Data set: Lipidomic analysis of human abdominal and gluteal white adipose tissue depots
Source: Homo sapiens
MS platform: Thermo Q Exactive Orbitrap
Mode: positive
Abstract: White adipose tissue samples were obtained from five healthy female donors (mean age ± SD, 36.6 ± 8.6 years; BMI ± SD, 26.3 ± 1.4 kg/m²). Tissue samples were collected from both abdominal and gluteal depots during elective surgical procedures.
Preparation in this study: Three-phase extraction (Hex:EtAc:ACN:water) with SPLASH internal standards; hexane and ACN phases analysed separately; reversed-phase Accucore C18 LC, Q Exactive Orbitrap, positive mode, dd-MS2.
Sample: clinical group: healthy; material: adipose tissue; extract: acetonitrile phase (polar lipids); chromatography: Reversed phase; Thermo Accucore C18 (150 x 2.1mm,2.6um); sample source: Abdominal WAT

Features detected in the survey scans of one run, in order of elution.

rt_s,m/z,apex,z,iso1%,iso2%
571,513.4198,6.0e4,-,-,-
574,786.5428,2.6e5,1,53,-
574,787.6050,8.0e4,-,-,-
576,834.5275,4.8e5,1,55,-
576,856.5089,2.2e5,1,54,-
576,860.5426,1.5e5,-,-,-
576,590.5995,9.3e4,-,-,-
576,278.8940,6.9e4,-,-,-
576,308.2802,6.0e4,-,-,-
579,498.9025,3.3e5,-,-,-
579,675.4147,8.9e4,-,-,-
579,670.4586,8.8e4,-,-,-
579,385.1546,5.1e4,-,-,-
582,255.2324,8.0e4,-,-,-
585,862.6260,3.9e5,-,-,-
585,793.5933,3.9e5,-,-,-
585,752.5597,2.7e5,-,-,-
585,940.6918,1.2e5,-,-,-
587,732.6226,4.3e5,-,-,-
587,898.5549,3.5e5,1,44,-
587,854.4895,3.1e5,1,42,-
587,739.5971,3.0e5,-,-,-
587,796.5070,2.6e5,-,-,-
587,603.5355,2.0e5,-,-,-
587,845.5069,1.8e5,-,-,-
587,915.5431,1.6e5,-,-,-
587,772.5781,1.3e5,-,-,-
587,371.3274,8.5e4,-,-,-
587,270.2147,7.4e4,-,-,-
590,782.6301,4.6e5,1,64,-
590,861.5327,4.5e5,1,27,-
590,744.4952,4.1e5,-,-,-
590,940.5260,3.4e5,1,42,-
590,778.0637,2.8e5,2,94,-
590,782.6661,2.5e5,-,-,-
590,704.6301,2.2e5,-,-,-
590,828.6155,2.0e5,-,-,-
590,755.0377,1.9e5,-,-,-
590,929.5200,1.9e5,1,57,-
590,782.6875,1.6e5,-,-,-
